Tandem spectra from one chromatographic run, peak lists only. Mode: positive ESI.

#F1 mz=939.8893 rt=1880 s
217.0258, 35 / 235.1242, 80 / 251.0347, 5 / 253.2948, 10 / 291.2133, 5 / 339.2726, 14 / 357.2675, 13 / 427.4600, 18 / 435.4296, 39 / 505.5661, 24 / 515.2266, 35 / 571.5334, 82 / 585.5519, 31 / 589.2978, 83 / 641.5325, 100 / 659.5684, 42 / 921.8478, 10 / 937.3335, 8

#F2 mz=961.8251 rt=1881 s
256.9651, 60 / 457.4706, 35 / 458.4822, 5 / 527.5806, 47 / 593.2820, 23 / 594.2706, 6 / 663.5004, 15 / 681.6159, 10 / 745.9392, 100 / 746.8981, 36 / 747.8813, 6 / 808.0668, 5 / 825.4438, 7 / 959.9217, 14

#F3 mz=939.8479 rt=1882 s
197.2459, 4 / 217.1235, 8 / 234.9915, 69 / 254.3020, 5 / 266.9045, 7 / 290.9698, 4 / 357.4308, 23 / 407.4454, 17 / 435.4588, 31 / 505.5957, 13 / 515.3458, 14 / 571.4660, 100 / 585.2005, 5 / 585.8364, 9 / 589.2819, 27 / 641.4202, 18 / 659.3961, 11 / 921.5237, 4

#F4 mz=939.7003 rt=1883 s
217.0580, 31 / 235.1479, 100 / 291.0184, 10 / 319.3508, 27 / 339.2093, 12 / 355.3804, 14 / 357.2728, 17 / 389.4774, 16 / 435.3444, 41 / 505.6639, 14 / 515.2808, 20 / 571.5213, 91 / 585.3968, 44 / 589.0272, 25 / 589.6926, 20 / 641.5386, 68 / 659.5003, 19 / 921.7422, 7

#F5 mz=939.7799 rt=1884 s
216.9676, 18 / 235.0031, 100 / 277.3156, 11 / 281.7610, 9 / 339.0692, 13 / 389.4676, 12 / 427.4158, 8 / 435.4763, 54 / 505.7693, 11 / 515.4956, 15 / 571.4904, 31 / 572.5377, 13 / 585.5423, 9 / 589.2505, 59 / 590.5665, 11 / 641.5943, 70 / 659.4944, 62 / 705.6928, 23

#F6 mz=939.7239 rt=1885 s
216.9324, 27 / 235.1106, 90 / 337.4023, 51 / 355.3915, 8 / 357.2417, 13 / 389.3928, 7 / 427.6530, 15 / 435.4906, 78 / 505.4701, 11 / 506.6177, 7 / 515.3462, 23 / 571.4976, 95 / 585.5948, 21 / 589.4108, 32 / 590.0145, 7 / 641.6531, 100 / 642.6907, 7 / 659.4039, 50

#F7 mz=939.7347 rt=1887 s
213.2052, 5 / 216.9912, 11 / 235.0126, 53 / 253.1596, 5 / 319.3434, 6 / 337.3596, 27 / 339.3449, 8 / 357.2114, 27 / 427.4232, 14 / 435.3198, 44 / 505.5093, 15 / 515.1834, 7 / 571.5579, 100 / 585.3660, 20 / 589.3878, 52 / 641.4412, 57 / 659.4098, 39 / 921.7541, 10

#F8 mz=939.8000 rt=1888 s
217.1274, 25 / 235.0939, 82 / 339.3301, 12 / 354.8380, 7 / 407.4402, 19 / 408.6755, 11 / 427.4890, 7 / 435.4086, 45 / 436.5100, 9 / 505.2059, 12 / 515.2936, 10 / 571.6356, 100 / 585.5054, 36 / 589.2379, 7 / 641.6258, 76 / 659.4075, 12 / 660.3115, 9 / 706.7326, 8

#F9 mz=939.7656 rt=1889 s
216.9889, 20 / 235.0385, 85 / 291.1184, 8 / 355.3998, 10 / 357.0936, 7 / 389.7925, 5 / 427.6613, 10 / 435.5104, 65 / 505.3701, 31 / 515.4695, 25 / 571.4376, 100 / 585.4086, 25 / 589.4585, 56 / 641.4914, 80 / 659.4898, 49 / 706.0129, 8 / 723.4849, 7 / 921.8836, 6

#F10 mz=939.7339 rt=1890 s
211.2376, 7 / 217.0813, 18 / 235.1081, 77 / 236.1536, 15 / 390.8364, 11 / 407.4621, 33 / 435.4760, 54 / 491.5163, 9 / 505.4562, 23 / 515.0769, 16 / 571.6269, 100 / 572.5199, 11 / 585.2789, 11 / 589.4025, 54 / 641.5547, 86 / 642.5610, 34 / 659.5714, 48 / 705.7236, 15

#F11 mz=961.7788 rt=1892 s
257.0012, 9 / 257.7709, 1 / 457.5407, 2 / 527.5433, 6 / 593.2449, 2 / 663.5063, 1 / 681.6812, 1 / 745.9664, 12 / 746.9311, 2 / 960.0026, 2 / 961.7685, 100

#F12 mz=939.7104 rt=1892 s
217.0506, 44 / 235.0918, 79 / 241.1854, 14 / 291.0828, 9 / 319.2800, 13 / 339.3462, 17 / 357.1769, 15 / 427.4754, 13 / 435.4500, 60 / 436.4662, 14 / 505.4555, 23 / 506.4342, 14 / 515.3073, 13 / 571.4592, 100 / 589.4267, 30 / 641.4682, 56 / 642.5487, 10 / 659.4373, 33

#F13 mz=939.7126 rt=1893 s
207.1112, 6 / 213.1817, 5 / 216.8613, 7 / 222.9069, 4 / 235.0765, 61 / 337.3860, 33 / 407.4756, 49 / 409.3671, 5 / 435.4170, 79 / 505.5496, 14 / 515.3431, 52 / 571.4974, 97 / 585.4623, 18 / 589.3068, 100 / 641.4643, 87 / 659.3512, 21 / 922.0327, 13 / 937.6724, 6

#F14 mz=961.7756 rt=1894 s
257.1199, 88 / 457.4400, 12 / 458.3983, 9 / 527.5475, 63 / 528.6790, 26 / 593.6168, 26 / 594.5549, 6 / 611.4742, 7 / 663.5138, 8 / 745.9969, 100 / 747.1453, 16 / 809.6667, 6 / 944.1121, 5 / 959.7441, 8

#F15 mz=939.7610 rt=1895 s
217.0310, 13 / 235.0740, 47 / 253.1912, 7 / 319.3167, 18 / 357.4424, 8 / 427.4115, 8 / 435.4698, 28 / 505.4530, 11 / 515.4636, 14 / 571.5345, 100 / 572.4473, 7 / 585.4658, 26 / 589.4302, 26 / 641.3989, 36 / 642.4019, 8 / 659.4779, 15 / 660.2640, 7 / 921.4411, 6

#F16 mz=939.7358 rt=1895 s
217.0629, 26 / 235.1247, 88 / 273.1479, 9 / 283.1285, 5 / 339.1283, 13 / 357.4338, 32 / 407.6649, 27 / 435.3786, 66 / 505.4411, 16 / 515.2943, 25 / 561.6175, 9 / 571.5495, 100 / 585.4666, 22 / 589.5674, 50 / 641.4596, 90 / 659.0717, 19 / 659.7202, 13 / 921.9932, 11

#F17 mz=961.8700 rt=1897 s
257.0605, 82 / 457.4722, 26 / 527.5280, 23 / 528.5742, 14 / 593.5107, 7 / 611.6215, 12 / 663.2876, 13 / 683.6625, 4 / 745.9447, 100 / 746.9666, 15 / 959.7863, 40

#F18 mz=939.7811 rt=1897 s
217.1312, 31 / 235.0394, 48 / 253.1196, 10 / 291.2797, 8 / 339.2408, 20 / 357.3551, 14 / 409.4083, 18 / 435.4859, 65 / 505.4397, 31 / 515.3563, 7 / 571.4969, 100 / 585.5522, 6 / 589.3036, 41 / 641.3116, 41 / 659.5667, 48 / 704.6971, 7 / 921.7380, 11 / 937.7436, 12

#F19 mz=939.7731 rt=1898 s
217.0197, 27 / 235.0318, 100 / 337.4146, 28 / 339.2860, 11 / 357.2208, 26 / 435.3913, 51 / 436.4694, 24 / 505.3644, 41 / 506.4565, 13 / 515.4210, 15 / 571.3999, 71 / 572.4854, 31 / 585.5324, 29 / 589.2610, 12 / 590.3395, 9 / 641.6337, 40 / 642.6415, 14 / 659.6120, 36

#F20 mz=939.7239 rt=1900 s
217.1210, 32 / 235.0707, 61 / 263.2860, 8 / 291.3088, 9 / 347.4188, 12 / 407.4789, 27 / 427.4654, 27 / 435.4116, 56 / 436.5093, 11 / 505.4063, 10 / 506.3998, 11 / 515.4660, 18 / 571.4293, 100 / 585.5536, 15 / 589.4346, 50 / 641.5544, 67 / 659.5170, 41 / 921.6501, 7

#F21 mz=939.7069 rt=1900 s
207.1096, 6 / 217.0221, 18 / 235.1375, 49 / 253.2636, 7 / 319.3353, 14 / 355.2200, 5 / 407.6505, 45 / 505.5540, 31 / 515.3283, 24 / 571.4308, 100 / 585.6599, 12 / 589.4376, 41 / 641.4841, 65 / 659.3914, 30 / 705.8388, 5 / 812.6390, 5 / 922.0952, 18 / 937.7687, 10

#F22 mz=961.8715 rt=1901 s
257.0594, 53 / 457.5270, 20 / 527.6115, 50 / 593.5071, 17 / 594.3724, 6 / 611.5527, 6 / 612.5837, 6 / 663.6312, 6 / 681.5522, 5 / 682.5816, 6 / 745.8564, 100 / 746.8721, 20 / 959.7581, 23

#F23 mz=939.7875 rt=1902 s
217.1107, 27 / 235.0478, 80 / 236.1395, 8 / 291.1774, 11 / 301.0633, 10 / 309.2151, 11 / 319.2788, 13 / 357.7544, 20 / 407.4968, 35 / 427.2462, 9 / 505.4182, 15 / 515.5223, 16 / 571.4449, 100 / 585.4178, 14 / 589.3856, 45 / 641.5375, 47 / 642.6593, 26 / 659.2817, 31

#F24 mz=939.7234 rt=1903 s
217.1203, 27 / 234.9777, 57 / 253.3087, 8 / 277.1971, 5 / 291.1016, 5 / 311.3416, 5 / 319.3746, 12 / 337.3474, 33 / 357.4002, 12 / 435.4361, 83 / 505.4542, 23 / 515.5600, 26 / 571.4374, 100 / 585.3913, 12 / 589.3265, 49 / 641.5726, 36 / 659.4943, 30 / 723.5812, 5

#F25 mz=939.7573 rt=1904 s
217.0460, 22 / 235.1554, 48 / 283.3429, 7 / 291.0742, 20 / 338.6771, 8 / 339.3384, 8 / 357.3912, 11 / 408.8482, 21 / 427.5231, 16 / 506.9235, 10 / 515.4492, 22 / 571.4221, 100 / 585.4221, 15 / 589.4434, 44 / 641.4532, 56 / 659.4883, 51 / 865.5249, 15 / 922.0864, 8

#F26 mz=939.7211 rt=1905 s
217.0424, 27 / 235.0795, 47 / 239.2339, 7 / 253.1007, 7 / 339.2634, 14 / 389.3715, 8 / 407.4776, 27 / 427.3569, 10 / 435.3532, 36 / 505.5311, 13 / 515.3764, 26 / 571.3813, 100 / 585.3044, 12 / 589.5007, 42 / 641.6454, 48 / 659.4343, 26 / 921.7941, 6 / 937.7913, 12

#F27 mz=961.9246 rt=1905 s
257.0157, 88 / 257.9316, 4 / 527.6670, 43 / 593.5585, 17 / 594.6217, 17 / 611.5322, 6 / 663.5315, 28 / 745.8463, 100 / 747.0265, 32 / 747.9226, 4 / 807.8184, 16 / 808.8577, 7

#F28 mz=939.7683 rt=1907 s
195.1275, 9 / 197.1998, 15 / 217.0074, 35 / 235.1020, 84 / 291.2290, 22 / 339.3348, 10 / 357.3937, 12 / 427.5180, 14 / 435.4859, 46 / 505.4043, 49 / 515.4733, 31 / 571.5281, 100 / 585.3870, 41 / 589.3842, 59 / 641.4856, 82 / 659.4138, 48 / 705.7662, 13 / 937.6340, 11

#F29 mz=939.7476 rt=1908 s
217.0363, 62 / 235.0683, 93 / 291.1625, 16 / 339.1970, 14 / 357.4087, 15 / 405.4288, 14 / 406.4850, 8 / 407.6791, 46 / 427.4170, 12 / 505.4249, 44 / 515.3725, 27 / 571.4094, 100 / 585.4216, 15 / 589.3687, 46 / 641.5162, 53 / 659.5392, 22 / 705.7912, 7 / 937.7578, 19

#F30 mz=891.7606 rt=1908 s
257.0352, 100 / 457.2790, 78 / 593.4153, 26 / 594.5659, 12 / 595.2670, 5 / 611.5649, 31 / 675.1411, 12 / 675.8713, 49 / 677.0170, 23 / 738.5638, 5 / 889.3572, 5

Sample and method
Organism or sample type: Natrarchaeobius chitinivorans
Instrument: LTQ XL
Study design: Intact polar lipids of halo(alkali)philic archaea from hypersaline lakes were profiled, one run per strain. The design is a survey of lipid composition across species, with no experimental treatment.
Preparation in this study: Freeze-dried biomass extracted by modified Bligh-Dyer, redissolved in hexane:isopropanol:water, analysed by normal-phase HPLC-ion trap MS (LTQ XL).
This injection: setting: hypersaline lake isolate; material: archaeal biomass lipid extract
Data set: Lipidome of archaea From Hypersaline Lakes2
